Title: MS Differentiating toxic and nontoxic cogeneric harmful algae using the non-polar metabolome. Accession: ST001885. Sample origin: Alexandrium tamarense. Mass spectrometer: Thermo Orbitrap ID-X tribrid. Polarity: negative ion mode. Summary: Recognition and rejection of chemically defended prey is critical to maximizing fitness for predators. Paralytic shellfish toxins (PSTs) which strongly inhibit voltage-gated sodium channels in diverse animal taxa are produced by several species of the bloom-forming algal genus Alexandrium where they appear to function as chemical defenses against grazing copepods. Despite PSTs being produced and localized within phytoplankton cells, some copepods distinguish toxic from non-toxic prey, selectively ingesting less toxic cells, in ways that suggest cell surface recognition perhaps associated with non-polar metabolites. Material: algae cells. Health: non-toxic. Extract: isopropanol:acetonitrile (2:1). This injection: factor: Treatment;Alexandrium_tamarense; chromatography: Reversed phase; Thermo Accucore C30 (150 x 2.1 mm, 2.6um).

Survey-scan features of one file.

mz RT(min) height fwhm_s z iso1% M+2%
595.541 5.71 1.4e5 4 - - -
358.994 5.71 1.4e5 19 - - -
547.399 5.71 1.2e5 4 - - -
551.034 5.71 9.3e4 27 - - -
1491.062 5.71 8.9e4 3 - - -
705.512 5.71 8.3e4 7 - - -
1464.042 5.72 4.8e5 3 1 109 64
565.405 5.72 3.8e5 4 1 34 -
723.484 5.72 2.2e5 5 1 47 -
564.408 5.72 1.9e5 4 1 25 67
248.961 5.72 1.6e5 4 - - -
665.493 5.72 9.7e4 3 - - -
213.015 5.72 9.2e4 11 - - -
549.018 5.72 8.7e4 4 - - -
896.509 5.73 3.4e5 6 1 37 -
794.590 5.73 1.7e5 3 - - -
1742.018 5.73 1.1e5 3 1 131 -
1891.231 5.73 8.5e4 4 1 125 101
696.539 5.74 2.0e5 7 - - -
618.523 5.74 8.6e4 4 - - -
848.348 5.75 4.4e5 4 1 39 -
731.527 5.75 1.7e5 6 1 49 -
1115.540 5.75 1.3e5 6 - - -
799.515 5.75 1.1e5 6 1 48 -
1716.141 5.75 1.1e5 5 1 143 81
961.496 5.76 4.6e5 4 1 64 23
628.552 5.76 4.3e5 6 1 40 -
173.435 5.76 1.8e5 12 - - -
1080.557 5.76 1.6e5 6 1 81 -
691.501 5.76 1.2e5 5 - - -
1896.083 5.76 1.0e5 4 1 128 -
1990.067 5.76 9.6e4 3 1 134 -
1179.553 5.76 9.3e4 7 - - -
1038.546 5.76 9.0e4 6 1 82 -
1057.504 5.76 8.9e4 6 1 68 -
1000.530 5.77 3.1e5 4 1 53 27
1095.523 5.77 2.3e5 4 1 88 -
1008.488 5.77 1.5e5 3 1 46 -
200.859 5.77 1.4e5 21 - - -
1007.485 5.77 1.4e5 4 - - -
1133.531 5.77 1.3e5 5 1 89 -
218.989 5.77 1.1e5 3 - - -
1567.095 5.77 8.7e4 3 1 106 91
801.498 5.77 8.5e4 3 - - -
697.543 5.77 8.4e4 6 - - -
1119.515 5.78 4.1e5 6 - - -
1083.534 5.78 1.4e5 6 1 63 -
1187.503 5.78 1.4e5 9 1 66 -
537.018 5.78 1.2e5 28 - - -
1066.542 5.78 1.1e5 5 - - -
1116.543 5.78 1.0e5 6 - - -
1320.919 5.78 1.0e5 4 - - -
1083.466 5.78 9.6e4 3 1 90 -
742.530 5.79 3.1e5 6 1 43 -
1992.072 5.79 1.2e5 4 1 102 -
1121.520 5.79 9.8e4 6 - - -
173.436 5.80 1.3e5 9 - - -
1041.498 5.80 9.7e4 6 - - -
1231.718 5.81 1.0e5 6 - - -
1147.546 5.81 8.6e4 3 - - -
1120.518 5.81 2.7e5 7 - - -
988.710 5.81 1.9e5 4 1 60 -
750.515 5.81 1.4e5 2 - - -
1232.721 5.81 1.3e5 6 - - -
825.604 5.81 1.0e5 8 1 84 -
473.005 5.81 1.0e5 37 - - -
722.525 5.81 1.0e5 4 - - -
1237.640 5.81 9.6e4 5 1 75 -
778.561 5.81 8.3e4 3 - - -
440.998 5.82 9.3e4 24 - - -
479.091 5.82 9.0e4 4 - - -
353.004 5.82 8.9e4 43 - - -
483.009 5.82 8.3e4 21 - - -
795.490 5.83 1.5e5 2 1 38 -
1906.050 5.83 1.3e5 5 1 162 -
1035.496 5.83 1.1e5 3 1 58 -
627.531 5.84 1.6e5 5 1 60 -
844.595 5.84 1.3e5 5 - - -
872.564 5.84 1.2e5 6 1 58 -
250.995 5.84 9.3e4 14 - - -
748.503 5.85 1.9e5 4 - - -
729.510 5.85 8.9e4 4 1 55 -
775.621 5.86 2.8e5 6 1 53 -
989.490 5.86 1.4e5 5 1 71 -
680.515 5.87 3.7e5 6 - - -
1009.555 5.87 3.3e5 4 1 61 -
1258.005 5.87 2.9e5 4 1 101 41
248.961 5.87 2.7e5 6 - - -
1576.048 5.87 1.2e5 4 1 123 65
1257.008 5.87 8.3e4 4 - - -
551.517 5.88 1.9e5 7 1 38 -
1086.518 5.88 1.5e5 5 1 79 -
608.526 5.88 1.1e5 6 1 51 -
982.528 5.88 1.0e5 7 - - -
433.012 5.88 8.5e4 11 - - -
1662.872 5.89 1.3e5 4 1 111 72
1124.713 5.89 1.2e5 4 - - -
401.005 5.89 9.8e4 4 - - -
397.889 5.90 1.1e5 9 - - -
981.561 5.90 1.0e5 4 1 81 -
244.986 5.90 8.4e4 20 - - -
316.948 5.90 8.4e4 7 - - -
561.036 5.90 8.3e4 19 - - -
1013.576 5.91 9.9e4 9 - - -
159.975 5.92 3.7e5 8 - - -
699.568 5.92 3.3e5 4 1 52 -
1123.710 5.92 1.1e5 5 - - -
479.034 5.92 8.6e4 12 - - -
884.526 5.93 2.1e5 4 - - -
1002.536 5.93 1.4e5 4 1 57 -
156.981 5.93 1.3e5 7 - - -
593.082 5.93 1.1e5 9 - - -
707.527 5.93 1.1e5 5 - - -
969.524 5.93 9.9e4 8 - - -
368.999 5.93 9.6e4 23 - - -
611.033 5.93 8.3e4 32 - - -
1368.731 5.93 3.4e5 4 1 78 35
999.559 5.93 1.2e5 2 - - -
1069.613 5.93 1.1e5 4 1 75 -
273.017 5.93 9.7e4 25 - - -
672.871 5.94 1.2e5 4 - - -
883.523 5.95 2.5e5 5 - - -
687.568 5.95 2.0e5 5 1 52 -
1382.750 5.95 1.4e5 5 1 82 24
230.986 5.95 8.9e4 21 - - -
284.997 5.95 8.7e4 27 - - -
633.035 5.95 8.7e4 13 - - -
1023.480 5.96 1.6e5 6 - - -
1774.009 5.96 1.5e5 3 1 142 -
912.503 5.97 3.1e5 5 1 31 -
1027.566 5.97 1.4e5 4 1 68 -
1097.698 5.97 1.1e5 6 1 73 -
899.474 5.97 9.7e4 6 1 54 -
583.038 5.98 1.0e5 50 - - -
300.992 5.98 8.5e4 12 - - -
977.490 5.99 4.6e5 5 1 69 17
1109.773 5.99 1.0e5 4 1 63 -
1024.483 5.99 1.0e5 6 1 44 -
1065.543 5.99 9.1e4 6 1 83 -
1145.731 6.00 1.9e5 5 1 97 30
809.609 6.00 1.5e5 6 1 53 -
385.010 6.00 9.2e4 41 - - -
1252.777 6.00 9.0e4 7 1 106 -
291.008 6.01 1.6e5 21 - - -
226.995 6.01 1.2e5 9 - - -
242.987 6.02 9.3e4 30 - - -
717.548 6.03 8.3e4 5 - - -
1109.554 6.04 4.5e5 5 1 101 36
308.998 6.05 1.4e5 21 - - -
987.544 6.05 1.0e5 4 1 46 -
283.001 6.05 9.6e4 21 - - -
1946.152 6.06 2.0e5 4 1 123 -
259.002 6.06 1.7e5 16 - - -
323.013 6.06 1.6e5 16 - - -
1066.566 6.06 1.2e5 4 - - -
320.998 6.06 1.2e5 7 - - -
212.911 6.06 1.8e5 18 - - -
572.432 6.06 1.0e5 6 1 50 -
1131.551 6.06 9.5e4 4 1 91 -
218.989 6.07 9.5e4 22 - - -
337.029 6.07 9.4e4 15 - - -
341.145 6.07 9.3e4 17 - - -
719.594 6.08 1.6e5 5 1 46 -
619.019 6.08 8.2e4 17 - - -
749.499 6.09 1.6e5 6 1 49 -
345.104 6.09 1.4e5 21 - - -
419.032 6.09 1.1e5 17 - - -
451.039 6.09 1.0e5 23 - - -
579.027 6.09 9.0e4 33 - - -
1215.701 6.10 8.4e4 4 - - -
681.512 6.11 2.4e5 4 1 59 -
655.496 6.11 9.4e4 6 - - -
826.561 6.12 1.3e5 2 1 60 -
384.935 6.12 9.8e4 9 - - -
840.576 6.12 9.3e4 3 - - -
501.036 6.12 8.8e4 7 - - -
638.553 6.13 5.0e5 3 1 31 36
752.531 6.13 3.3e5 4 1 52 -
1170.089 6.13 3.1e5 3 1 73 28
762.548 6.13 2.6e5 4 1 45 -
744.557 6.13 2.5e5 3 1 52 -
712.551 6.13 2.1e5 4 - - -
706.541 6.13 1.5e5 3 - - -
808.570 6.13 1.5e5 3 1 36 -
730.541 6.13 1.3e5 4 - - -
1142.097 6.13 1.2e5 2 1 92 -
637.557 6.13 1.2e5 3 - - -
794.554 6.13 1.2e5 3 - - -
860.735 6.13 1.0e5 3 - - -
465.018 6.13 9.5e4 18 - - -
748.532 6.13 8.6e4 2 - - -
724.540 6.14 4.6e5 4 1 37 -
566.551 6.14 4.1e5 4 1 33 -
712.483 6.14 2.4e5 3 1 29 -
1564.138 6.14 2.3e5 4 - - -
566.544 6.14 1.3e5 3 - - -
709.574 6.14 1.1e5 3 - - -
667.563 6.14 1.1e5 2 - - -
1605.128 6.14 9.4e4 3 1 100 -
997.581 6.15 3.2e5 4 - - -
1563.136 6.15 1.4e5 6 - - -
1147.547 6.16 3.7e5 9 - - -
1063.564 6.16 1.9e5 3 - - -
1534.120 6.16 1.5e5 3 - - -
1215.534 6.16 1.0e5 8 - - -
1018.513 6.16 9.6e4 4 - - -
818.592 6.17 4.8e5 5 1 44 -
1003.551 6.17 1.3e5 5 - - -
1431.880 6.17 1.2e5 7 1 96 -
1109.554 6.17 1.2e5 6 1 98 -
1956.152 6.17 1.2e5 5 - - -
1239.590 6.17 9.8e4 6 - - -
1176.581 6.17 9.6e4 8 - - -
1962.151 6.18 4.1e5 4 1 126 -
1265.672 6.18 1.7e5 7 - - -
1124.557 6.18 1.5e5 8 - - -
1112.568 6.18 9.9e4 8 - - -
1045.700 6.18 8.9e4 4 - - -
1953.149 6.18 3.6e5 6 1 78 -
1148.550 6.18 3.3e5 8 - - -
1576.131 6.18 2.3e5 4 1 87 80
200.859 6.18 1.6e5 8 - - -
1010.561 6.18 1.5e5 6 - - -
1130.557 6.18 1.2e5 7 - - -
1003.465 6.18 1.1e5 4 - - -
1141.531 6.18 1.1e5 6 - - -
587.013 6.18 1.0e5 9 - - -
1535.127 6.18 9.4e4 4 - - -
173.436 6.19 2.8e5 6 - - -
1028.561 6.19 2.8e5 8 1 92 -
1952.146 6.19 1.8e5 5 - - -
1112.500 6.19 1.7e5 7 1 42 -
1161.562 6.19 1.7e5 5 - - -
1002.475 6.19 1.5e5 6 - - -
1020.788 6.19 1.5e5 6 - - -
1259.750 6.19 1.3e5 8 1 86 -
1021.804 6.19 1.1e5 6 - - -
697.879 6.20 1.8e5 3 - - -
1099.551 6.20 1.4e5 4 1 100 -
1160.502 6.20 1.2e5 6 1 66 -
1175.578 6.20 8.7e4 7 - - -
1004.544 6.21 3.4e5 6 - - -
611.564 6.21 1.6e5 8 - - -
1418.749 6.21 1.5e5 6 1 74 -
1069.531 6.21 1.4e5 7 - - -
1086.539 6.21 1.3e5 6 - - -
1850.777 6.21 8.2e4 10 - - -
1055.560 6.22 1.7e5 4 1 72 -
1143.571 6.22 1.5e5 6 - - -
1142.532 6.22 8.5e4 6 1 109 -
1097.731 6.23 2.0e5 5 1 82 32
1111.497 6.23 2.0e5 7 - - -
1108.588 6.23 1.4e5 7 1 63 -
1162.565 6.23 1.2e5 7 - - -
1111.564 6.23 1.2e5 8 - - -
1225.575 6.23 1.1e5 7 1 102 -
1191.740 6.23 9.2e4 3 - - -
1216.537 6.23 9.0e4 3 - - -
1082.561 6.24 4.6e5 8 - - -
1123.555 6.24 2.4e5 7 - - -
927.550 6.24 1.8e5 4 1 53 -
934.687 6.24 1.4e5 5 - - -
933.683 6.24 1.3e5 6 - - -
1149.551 6.24 1.2e5 7 - - -
523.002 6.24 1.1e5 11 - - -
1193.569 6.24 8.8e4 7 1 76 -
368.998 6.24 8.4e4 6 - - -
1266.794 6.25 4.3e5 4 1 95 31
1848.083 6.25 2.9e5 3 1 158 -
1085.536 6.25 1.3e5 6 - - -
995.486 6.25 1.0e5 3 - - -
1302.793 6.25 8.5e4 4 - - -
1903.098 6.25 8.4e4 3 1 98 -
244.986 6.25 8.2e4 13 - - -
935.519 6.26 5.0e5 5 1 80 23
308.998 6.26 1.6e5 7 - - -
1144.575 6.26 1.2e5 7 - - -
1207.584 6.26 9.5e4 8 - - -
501.000 6.26 8.2e4 9 - - -
1047.682 6.27 3.2e5 4 1 82 -
949.496 6.27 1.9e5 3 1 89 -
1322.331 6.27 1.4e5 3 1 89 52
1322.750 6.27 1.2e5 5 - - -
695.547 6.27 1.0e5 3 1 53 -
1321.330 6.27 9.3e4 3 - - -
715.533 6.28 1.3e5 3 - - -
692.340 6.28 9.2e4 3 - - -
565.047 6.28 8.2e4 10 - - -
1954.063 6.29 5.4e5 4 1 140 -
996.677 6.29 2.5e5 4 1 82 28
1064.664 6.29 8.4e4 3 - - -
1825.004 6.30 1.2e5 3 1 89 84
1402.734 6.30 9.6e4 3 1 83 -
931.699 6.30 1.1e5 5 - - -
1970.058 6.30 9.1e4 4 1 124 -
1025.467 6.31 1.1e5 6 - - -
1099.474 6.31 1.1e5 4 - - -
992.488 6.32 5.0e5 4 1 47 13
1117.463 6.32 4.1e5 4 1 66 38
827.514 6.32 3.5e5 4 1 38 11
1656.032 6.32 1.4e5 4 1 101 95
1100.476 6.32 1.2e5 3 - - -
1961.973 6.32 9.2e4 3 1 108 -
1903.985 6.32 8.4e4 3 1 171 -
994.459 6.32 8.3e4 4 - - -
977.462 6.33 4.5e5 4 1 73 71
1123.466 6.33 1.8e5 5 1 97 57
756.547 6.33 1.3e5 5 - - -
757.543 6.34 4.8e5 5 1 42 18
173.435 6.34 1.5e5 11 - - -
1026.470 6.34 1.1e5 5 - - -
247.000 6.34 9.0e4 13 - - -
1084.507 6.34 8.3e4 6 1 95 -
305.023 6.34 8.3e4 8 - - -
995.576 6.35 3.0e5 4 1 62 -
825.531 6.35 2.8e5 5 1 47 -
419.032 6.35 1.2e5 25 - - -
1119.491 6.35 8.3e4 6 - - -
447.028 6.35 8.3e4 6 - - -
1481.895 6.36 3.4e5 4 1 110 52
1123.714 6.36 3.3e5 4 1 60 -
1381.864 6.37 3.0e5 3 1 69 31
241.011 6.37 1.0e5 8 - - -
549.018 6.37 8.3e4 6 - - -
159.975 6.38 1.3e5 13 - - -
1215.734 6.39 1.4e5 3 1 74 -
180.989 6.39 9.7e4 31 - - -
931.501 6.39 9.2e4 3 1 54 -
1031.439 6.40 3.6e5 6 1 61 94
1111.565 6.40 1.1e5 4 1 63 -
1162.565 6.40 9.3e4 4 - - -
1215.535 6.40 9.2e4 5 1 84 -
1018.776 6.40 8.5e4 7 - - -
1147.547 6.41 3.7e5 4 1 67 -
1123.555 6.41 3.0e5 3 1 62 -
1348.766 6.41 2.6e5 6 1 64 -
1108.588 6.41 1.3e5 3 - - -
1069.531 6.41 1.1e5 3 - - -
1175.577 6.41 9.7e4 4 - - -
529.031 6.41 8.7e4 13 - - -
1266.675 6.41 8.7e4 4 - - -
173.435 6.42 2.1e5 4 - - -
1067.581 6.42 1.3e5 4 - - -
1026.589 6.42 1.3e5 6 - - -
1114.816 6.42 1.2e5 4 1 48 -
1370.747 6.42 1.0e5 3 - - -
1028.561 6.42 5.0e5 4 1 68 22
1071.715 6.42 1.7e5 4 1 63 -
815.626 6.42 1.6e5 4 1 69 -
1085.536 6.42 1.4e5 6 1 93 -
1143.571 6.42 1.3e5 5 1 83 -
1099.550 6.42 1.1e5 4 1 83 -
335.013 6.42 1.1e5 14 - - -
1161.562 6.42 9.3e4 4 - - -
1225.575 6.42 8.5e4 3 - - -
1952.143 6.42 8.1e4 4 1 167 -
1316.809 6.43 3.3e5 4 1 98 42
1083.564 6.43 1.9e5 4 - - -
1259.749 6.43 1.4e5 6 1 103 75
1017.773 6.43 1.2e5 7 - - -
833.651 6.43 1.1e5 6 - - -
771.489 6.44 1.4e5 2 - - -
1141.685 6.44 8.5e4 4 - - -
724.503 6.45 3.2e5 4 - - -
1361.963 6.45 2.9e5 4 1 124 58
1413.902 6.45 1.5e5 3 1 88 56
1375.835 6.45 1.0e5 3 - - -
351.008 6.45 9.0e4 15 - - -
1625.089 6.45 8.7e4 3 - - -
1210.005 6.46 4.8e5 3 1 60 30
719.532 6.46 2.6e5 4 1 69 -
1151.538 6.46 2.2e5 3 1 67 -
1578.081 6.46 1.5e5 3 1 147 -
1118.808 6.46 1.5e5 4 - - -
1056.564 6.46 1.3e5 2 - - -
1081.805 6.46 1.2e5 4 - - -
1475.866 6.46 1.1e5 3 1 111 -
418.996 6.46 1.0e5 20 - - -
705.510 6.46 9.7e4 3 - - -
305.023 6.46 9.2e4 14 - - -
1149.545 6.47 1.5e5 6 1 92 -
1606.096 6.47 1.4e5 3 1 152 76
1045.604 6.47 1.2e5 2 - - -
1025.586 6.47 1.2e5 7 - - -
1044.599 6.47 1.1e5 3 - - -
1236.021 6.48 3.9e5 3 1 98 31
719.583 6.48 2.9e5 3 1 53 -
1169.918 6.48 2.3e5 4 1 104 47
174.956 6.48 1.8e5 10 - - -
975.682 6.48 1.5e5 3 1 74 -
1115.703 6.48 1.5e5 3 1 71 -
1242.793 6.48 1.4e5 3 1 85 -
1082.808 6.48 1.4e5 3 - - -
1117.805 6.48 1.3e5 6 - - -
750.519 6.48 1.3e5 3 - - -
1235.024 6.48 1.1e5 2 - - -
593.082 6.48 1.1e5 8 - - -
711.027 6.48 1.0e5 17 - - -
927.699 6.48 9.6e4 3 - - -
405.071 6.48 9.2e4 14 - - -
